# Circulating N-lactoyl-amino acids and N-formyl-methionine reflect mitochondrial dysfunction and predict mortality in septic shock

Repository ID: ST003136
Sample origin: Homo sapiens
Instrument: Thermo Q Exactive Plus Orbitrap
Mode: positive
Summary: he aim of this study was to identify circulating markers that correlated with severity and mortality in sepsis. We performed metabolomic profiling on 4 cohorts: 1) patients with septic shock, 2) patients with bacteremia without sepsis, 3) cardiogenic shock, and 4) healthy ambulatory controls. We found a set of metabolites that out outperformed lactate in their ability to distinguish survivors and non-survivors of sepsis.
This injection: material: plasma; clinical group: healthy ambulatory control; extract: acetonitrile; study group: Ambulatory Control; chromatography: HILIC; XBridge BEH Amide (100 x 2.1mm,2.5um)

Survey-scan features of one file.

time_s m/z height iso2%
179 100.039 5.2e4 -
179 214.073 5.0e4 -
180 305.086 9.0e5 -
180 154.061 7.4e5 -
180 324.059 5.5e5 8
180 286.104 5.3e5 -
180 321.059 3.6e5 -
180 185.092 3.3e5 -
180 341.157 2.7e5 -
180 112.051 2.3e5 -
180 414.300 1.6e5 -
180 359.124 1.6e5 -
180 346.259 7.3e4 -
180 317.056 6.6e4 -
180 190.972 6.5e4 -
180 473.307 6.4e4 -
180 386.124 6.2e4 -
180 288.087 5.9e4 -
180 430.161 5.4e4 -
180 187.108 5.3e4 -
180 177.999 5.0e4 -
180 315.134 4.8e4 -
181 151.061 1.0e6 -
181 283.104 4.9e5 -
181 136.062 2.6e5 -
181 229.118 1.3e5 -
181 141.139 8.5e4 -
181 167.082 6.5e4 -
181 120.044 4.9e4 -
181 499.080 4.6e4 -
183 124.087 4.6e5 -
183 174.998 2.8e5 -
183 218.048 2.7e5 -
183 145.076 1.0e5 -
183 183.088 8.8e4 -
183 262.012 6.4e4 -
183 246.108 5.5e4 -
183 295.106 5.5e4 -
183 162.100 5.4e4 -
183 128.107 4.8e4 -
183 121.065 4.8e4 -
184 279.132 3.8e5 -
184 407.240 1.2e5 -
184 181.061 8.7e4 -
184 307.053 7.1e4 -
184 477.098 6.2e4 -
184 216.123 6.1e4 -
185 257.149 6.0e5 -
185 199.001 5.2e5 36
185 122.081 4.5e5 -
185 441.124 1.4e5 -
185 526.265 1.2e5 -
185 478.197 6.9e4 -
185 130.050 5.9e4 -
185 126.066 4.8e4 -
186 305.197 1.3e6 -
186 124.087 6.9e5 -
186 269.126 6.6e5 -
186 200.054 4.8e5 -
186 308.184 4.1e5 -
186 174.103 2.6e5 -
186 85.028 2.4e5 -
186 160.025 2.4e5 -
186 285.100 2.2e5 -
186 104.992 1.9e5 -
186 100.112 1.4e5 -
186 235.108 1.4e5 -
186 110.035 9.4e4 -
186 218.081 7.6e4 -
186 429.185 4.7e4 -
187 181.010 8.5e5 -
187 311.040 2.5e5 -
187 286.215 2.2e5 -
187 137.053 2.1e5 -
187 125.071 1.9e5 -
187 196.984 1.8e5 -
187 267.009 1.5e5 -
187 136.992 1.4e5 -
187 247.155 1.2e5 -
187 130.065 1.1e5 -
187 296.062 9.6e4 -
189 138.043 1.4e6 -
189 182.104 9.5e5 -
189 75.055 1.6e5 -
189 481.067 1.5e5 -
189 119.035 1.3e5 -
189 529.140 9.1e4 -
189 82.945 6.2e4 -
189 110.060 5.7e4 -
189 127.123 5.6e4 -
189 110.071 5.0e4 -
190 272.086 1.3e6 -
190 195.099 3.9e5 -
190 85.028 3.1e5 -
190 402.285 1.9e5 -
190 186.076 1.1e5 -
190 241.107 1.0e5 -
190 71.549 7.7e4 -
191 360.203 1.4e6 -
191 257.113 7.4e5 -
